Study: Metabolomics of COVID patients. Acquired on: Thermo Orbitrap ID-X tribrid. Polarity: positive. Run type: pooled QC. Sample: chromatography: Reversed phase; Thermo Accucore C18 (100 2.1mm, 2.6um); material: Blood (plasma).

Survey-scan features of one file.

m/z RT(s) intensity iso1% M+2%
101.0085 459 1.0e6 - -
70.9807 459 5.2e5 - -
167.1042 459 4.4e5 10 -
95.0857 459 2.4e5 - -
229.0749 459 2.2e5 - -
167.0703 459 1.9e5 - -
102.0551 461 1.4e6 - -
146.0601 461 8.2e5 12 -
525.2880 461 3.9e5 29 -
520.3327 461 3.7e5 23 -
293.0884 461 3.3e5 - -
503.3063 461 2.7e5 24 -
271.1303 461 1.6e5 - -
134.9587 462 1.3e6 - -
101.0085 462 1.1e6 - -
149.0597 462 1.9e5 - -
70.9807 462 6.7e5 - -
167.0703 462 2.0e5 - -
293.0902 463 4.0e5 - -
88.9528 464 3.0e5 - -
242.1306 464 3.6e5 16 31
266.1652 464 2.1e5 - -
539.2675 464 2.0e5 - -
101.0086 465 1.1e6 - -
323.0558 465 2.3e5 - -
455.0372 466 1.9e6 - -
73.0650 466 2.7e5 - -
457.0330 466 2.5e5 - -
246.9957 466 2.4e5 - -
477.0192 466 1.6e5 - -
256.0010 466 3.9e5 - -
214.0897 466 2.4e5 - -
207.1591 466 2.4e5 - -
243.0877 467 5.7e5 12 -
412.2094 467 2.2e5 - -
301.1183 467 1.6e5 - -
229.1411 468 1.7e6 12 -
456.0405 468 2.8e5 - -
294.0956 468 2.3e5 - -
332.2433 468 8.7e5 18 -
372.1585 470 5.5e5 20 34
318.0520 471 1.6e6 15 4
101.0085 471 9.6e5 - -
380.0223 471 9.1e5 17 -
346.2223 471 4.8e5 19 -
151.0754 471 1.8e5 - -
70.9806 472 5.5e5 - -
125.0962 472 1.8e5 - -
101.0085 473 9.4e5 - -
153.1274 475 1.6e5 - -
360.1012 475 1.8e5 - -
235.0856 476 6.7e5 - -
209.0659 476 3.5e5 14 22
452.7372 476 3.2e5 47 -
211.1304 476 2.3e5 - -
123.0442 476 1.5e5 - -
179.0016 476 3.6e5 - -
333.0268 476 1.6e5 - -
301.1184 476 1.6e5 - -
239.0227 477 1.9e6 10 -
102.0551 477 1.5e6 - -
210.9900 477 1.1e6 7 39
243.0162 477 1.0e6 9 41
225.0071 477 9.2e5 10 -
211.0278 477 8.0e5 - -
367.9912 477 6.6e5 - -
315.0541 477 6.5e5 12 -
143.1067 477 6.2e5 10 -
225.0434 477 5.9e5 11 -
229.0006 477 5.5e5 - -
283.0279 477 5.2e5 21 -
199.0346 477 4.8e5 - -
257.0745 477 4.2e5 - -
223.0452 477 3.1e5 - -
301.1411 477 2.7e5 - -
183.0992 477 2.3e5 - -
257.0333 477 2.3e5 - -
230.9961 477 1.9e5 - -
329.0334 477 1.8e5 - -
160.9910 478 7.5e5 - -
235.0582 478 2.9e5 - -
293.0894 478 2.6e5 - -
301.0384 478 2.5e5 - -
217.0452 478 2.2e5 - -
371.0199 478 1.4e6 11 -
231.0609 478 2.7e5 - -
101.0085 479 9.1e5 - -
235.0855 479 6.1e5 - -
238.1073 479 2.8e5 - -
217.0820 479 1.4e6 - -
119.0856 481 3.3e5 - -
294.0956 481 1.8e5 - -
181.0835 481 1.7e5 - -
144.1019 481 2.4e5 - -
337.0147 481 2.1e5 - -
141.0911 482 2.7e5 - -
414.1482 482 1.8e5 32 -
134.9587 482 1.6e6 - -
102.0551 482 1.2e6 - -
548.9113 482 1.6e5 - -
70.9807 483 7.8e5 - -
120.1020 483 3.2e5 - -
89.9612 483 2.7e5 - -
101.0086 483 1.1e6 - -
264.1958 483 7.0e5 24 -
130.0652 484 1.2e6 9 -
260.0231 484 6.3e5 12 -
198.0526 485 3.7e5 - -
185.1148 486 1.1e6 10 -
163.0754 486 3.0e5 - -
168.9804 486 2.9e5 - -
251.1853 487 2.7e5 - -
245.0696 487 2.1e5 - -
247.0852 487 1.9e5 - -
183.0992 487 1.6e5 - -
70.9807 488 6.8e5 - -
361.2458 488 2.0e5 38 -
163.1329 488 1.9e5 - -
101.0086 488 1.2e6 - -
158.1903 488 7.4e5 11 -
235.0855 489 6.3e5 - -
144.9921 489 2.8e5 - -
293.0889 489 2.3e5 - -
131.0493 489 2.0e5 - -
273.1674 489 5.6e5 15 -
338.1512 489 4.8e5 12 -
231.0877 492 3.1e5 - -
252.1429 492 1.6e5 - -
144.1747 492 2.7e5 - -
273.0396 493 1.7e5 - -
330.2276 493 3.8e5 20 -
276.1266 494 7.6e5 12 -
195.0628 494 4.5e5 - -
293.0887 494 2.1e5 - -
369.0246 494 1.9e5 - -
601.2193 495 1.6e6 27 35
152.9692 495 3.8e5 - -
212.0894 495 1.8e5 - -
102.0552 495 1.3e6 - -
109.1014 495 2.6e5 - -
144.1020 495 2.4e5 - -
70.9807 496 7.6e5 - -
88.0395 496 2.9e5 - -
195.0992 496 1.9e5 - -
293.1080 496 1.8e5 - -
213.1121 496 5.0e5 - -
372.0222 496 1.6e5 - -
173.5352 496 1.6e5 - -
181.0860 497 7.2e5 11 -
221.0785 497 5.4e5 - -
153.0910 497 2.1e5 - -
220.1367 497 1.9e5 - -
165.0758 497 1.7e5 - -
237.0434 497 3.2e5 - -
106.9639 498 7.1e5 - -
235.0854 498 5.9e5 - -
213.1122 498 4.9e5 - -
149.0961 498 3.2e5 - -
296.1217 498 2.5e5 - -
299.1491 498 1.7e5 - -
383.1011 498 1.6e5 - -
163.0606 499 6.0e5 - -
251.0079 499 1.6e5 - -
293.1079 499 1.6e5 - -
101.0086 500 1.3e6 - -
70.9807 501 6.8e5 - -
131.0816 501 3.0e5 - -
199.0941 501 2.7e5 - -
461.9879 503 3.0e5 - -
120.9795 503 6.5e5 - -
88.0759 504 2.6e5 - -
271.1079 505 9.4e5 13 -
116.9483 505 5.6e5 - -
253.0972 506 1.9e6 16 -
101.0086 506 1.3e6 - -
293.0906 506 3.1e5 - -
165.0758 506 3.1e5 - -
135.0806 506 4.1e5 - -
383.1013 506 2.3e5 - -
355.0601 506 2.1e5 - -
149.0961 507 4.0e5 14 -
321.1310 507 3.9e5 18 -
299.1491 507 3.6e5 20 -
386.0616 507 2.9e5 17 -
286.2015 508 7.3e5 21 -
101.0086 509 1.2e6 - -
88.9531 509 2.8e5 - -
263.0298 509 1.9e5 - -
101.0086 510 1.2e6 - -
70.9807 510 7.1e5 - -
288.2172 510 2.2e5 24 -
301.1184 510 1.8e5 - -
102.0552 511 1.2e6 - -
330.2277 511 4.7e5 27 -
104.9483 512 4.6e5 - -
246.1853 512 3.0e5 - -
322.2015 512 7.4e5 22 -
235.0871 513 5.4e5 - -
102.0552 514 1.1e6 - -
180.1747 514 2.9e5 14 -
279.0841 514 4.8e5 13 -
341.0545 514 2.6e5 - -
161.0962 515 8.2e5 11 -
193.1312 515 7.9e5 11 5
106.9639 515 7.5e5 - -
235.0854 516 5.3e5 - -
201.0887 516 2.2e5 - -
293.0888 516 2.0e5 - -
133.0347 516 5.8e5 - -
239.0485 516 3.1e5 - -
184.1332 517 2.0e5 - -
70.9807 518 7.2e5 - -
372.0232 518 2.0e5 - -
84.9612 518 1.8e5 - -
106.9639 519 8.4e5 - -
429.1798 519 3.1e5 - -
167.0856 520 4.8e5 20 -
256.1696 521 5.3e5 - -
114.0663 521 2.3e5 - -
312.2171 521 3.7e5 20 -
301.1184 521 2.5e5 - -
272.2011 522 3.6e5 - -
308.1858 522 4.5e5 15 -
321.1310 522 3.6e5 24 -
299.1490 522 2.2e5 22 -
178.0863 523 3.5e5 - -
149.0961 524 3.9e5 17 -
383.1012 524 2.6e5 19 -
165.0758 524 2.2e5 - -
325.1712 524 2.8e5 - -
84.0446 525 2.8e5 - -
118.9639 527 4.4e5 - -
89.9612 527 4.0e5 - -
88.9529 528 2.9e5 - -
237.1097 528 1.8e5 - -
229.1410 528 1.8e5 - -
70.9807 528 7.4e5 - -
319.1290 528 1.8e5 - -
235.0869 530 3.3e5 - -
393.0020 531 1.9e5 - -
235.0855 531 5.0e5 - -
118.9639 531 4.5e5 - -
166.9849 532 1.0e6 5 -
143.1067 532 5.8e5 8 -
300.2171 532 3.8e5 - -
245.0697 532 3.0e5 - -
233.0786 532 1.7e5 - -
104.9483 532 6.2e5 - -
183.0992 532 2.4e5 - -
102.0551 534 1.2e6 - -
70.9807 534 7.6e5 - -
182.9024 534 2.9e5 - -
153.0910 534 1.8e5 - -
89.9612 534 4.7e5 - -
253.0972 535 6.6e5 17 -
235.0995 535 6.3e5 - -
411.1714 535 2.0e5 - -
106.9639 536 1.0e6 - -
74.0967 536 3.0e5 - -
312.1708 536 2.1e5 - -
271.1654 537 8.8e5 13 -
263.1027 537 1.9e5 - -
101.0086 539 1.5e6 3 -
106.9639 539 1.2e6 - -
235.1009 539 4.9e5 - -
235.1030 539 2.2e5 - -
143.0816 539 2.1e5 - -
154.1227 540 1.9e6 10 -
104.9483 542 6.2e5 - -
248.0530 542 2.4e5 - -
159.1169 542 1.8e5 - -
108.9594 543 4.2e5 - -
70.9807 544 8.2e5 - -
89.9612 544 5.0e5 - -
235.0856 544 4.0e5 - -
368.0874 544 1.9e5 - -
106.9639 544 1.1e6 - -
169.0860 545 1.8e5 - -
104.9483 546 6.6e5 - -
130.0652 546 3.9e5 - -
235.0851 546 3.4e5 - -
84.9611 546 2.9e5 - -
301.1185 546 2.2e5 - -
432.2017 546 1.6e5 - -
118.9437 547 3.5e5 - -
319.1290 547 1.7e5 - -
171.1016 548 2.0e5 - -
211.0942 549 1.2e6 11 -
217.1435 549 7.4e5 12 -
203.1278 549 4.9e5 11 -
273.0647 549 2.8e5 - -
259.0852 549 2.0e5 - -
277.0581 549 1.8e5 - -
102.0551 550 1.0e6 - -
185.1172 550 5.4e5 13 -
89.9612 550 5.1e5 - -
227.0591 550 2.5e5 - -
125.0962 550 2.5e5 - -
149.0961 550 2.4e5 - -
135.0805 550 2.1e5 - -
383.1013 550 1.8e5 - -
321.1311 550 1.8e5 - -
119.0856 551 3.4e5 - -
316.1310 551 2.5e5 20 -
257.0574 551 3.1e5 14 -
106.9639 552 1.2e6 - -
227.1255 552 9.9e5 - -
261.0632 552 2.7e5 - -
109.1013 553 8.3e5 10 -
155.1067 553 6.4e5 11 -
89.9612 554 5.2e5 - -
403.9825 554 1.7e5 - -
447.2138 554 1.6e5 36 -
229.0748 554 1.6e5 - -
120.9795 554 1.2e6 - -
104.9483 554 7.5e5 - -
257.0697 554 4.2e5 - -
235.0857 554 4.2e5 - -
211.0642 554 2.7e5 - -
354.0718 555 8.1e5 16 6
195.0992 555 5.4e5 10 -
118.9437 555 4.2e5 - -
187.1329 555 4.1e5 15 -
182.9024 555 3.6e5 - -
116.0708 556 2.6e5 - -
336.0635 557 2.7e5 23 35
322.1803 557 2.3e5 28 -
102.0551 557 1.0e6 - -
116.9483 557 1.0e6 - -
159.0765 557 4.0e5 - -
163.0754 557 1.6e5 - -
70.9807 558 8.0e5 - -
108.9594 558 5.8e5 - -
190.0863 558 5.5e5 14 -
265.1508 558 1.8e5 - -
130.0652 558 2.8e5 - -
130.9653 559 4.6e5 - -
293.1384 559 1.6e5 27 -
104.9483 560 7.3e5 - -
90.9488 560 2.0e5 - -
116.9483 561 1.1e6 - -
329.0770 561 2.2e5 17 -
106.9639 561 1.4e6 - -
238.0897 561 3.1e5 18 -
117.9894 562 1.8e5 - -
235.0856 563 3.1e5 - -
144.9809 563 2.6e5 - -
244.0141 564 4.8e5 8 -
116.9483 564 1.2e6 - -
136.9542 565 1.7e6 - -
134.9966 565 4.8e5 - -
106.9639 565 1.4e6 - -
84.9613 566 2.1e5 - -
102.0551 567 1.0e6 - -
354.1270 567 5.1e5 20 -
125.0390 567 1.9e5 - -
101.0086 568 1.5e6 - -
309.9860 568 2.0e5 - -
102.9704 568 4.1e5 - -
166.9850 569 1.7e6 - -
235.0854 569 3.6e5 - -
89.9612 570 7.3e5 - -
127.0347 570 7.3e5 - -
362.1169 570 2.6e5 27 -
84.9611 570 1.9e5 - -
116.9483 571 1.3e6 - -
118.9639 571 7.0e5 - -
149.0122 571 6.2e5 - -
330.2276 572 1.8e5 - -
130.9653 572 4.6e5 - -
123.0034 572 3.6e5 - -
70.9807 573 8.2e5 - -
312.2171 573 7.2e5 - -
400.0772 573 4.9e5 18 -
288.0041 575 1.1e6 - -
163.9767 575 5.1e5 - -
129.0303 575 3.3e5 - -
88.9912 575 1.5e5 - -
104.9483 575 1.0e6 - -
118.9437 575 5.2e5 - -
407.1964 575 3.5e5 31 -
91.9567 575 2.8e5 - -
291.0123 575 2.7e5 - -
155.0295 575 2.0e5 - -
107.9717 576 2.4e5 - -
116.9483 577 1.5e6 - -
102.0551 577 9.8e5 - -
187.1264 577 3.2e5 - -
162.9914 577 2.4e5 - -
152.9692 577 1.0e6 - -
70.9807 577 8.8e5 - -
168.9804 577 8.1e5 - -
120.9593 577 3.8e5 - -
235.0853 577 3.1e5 - -
90.9488 577 2.4e5 - -
118.9549 577 2.1e5 - -
245.0697 578 6.4e5 12 -
138.9517 578 2.6e5 - -
223.0942 578 2.5e5 - -
106.9639 578 1.8e6 - -
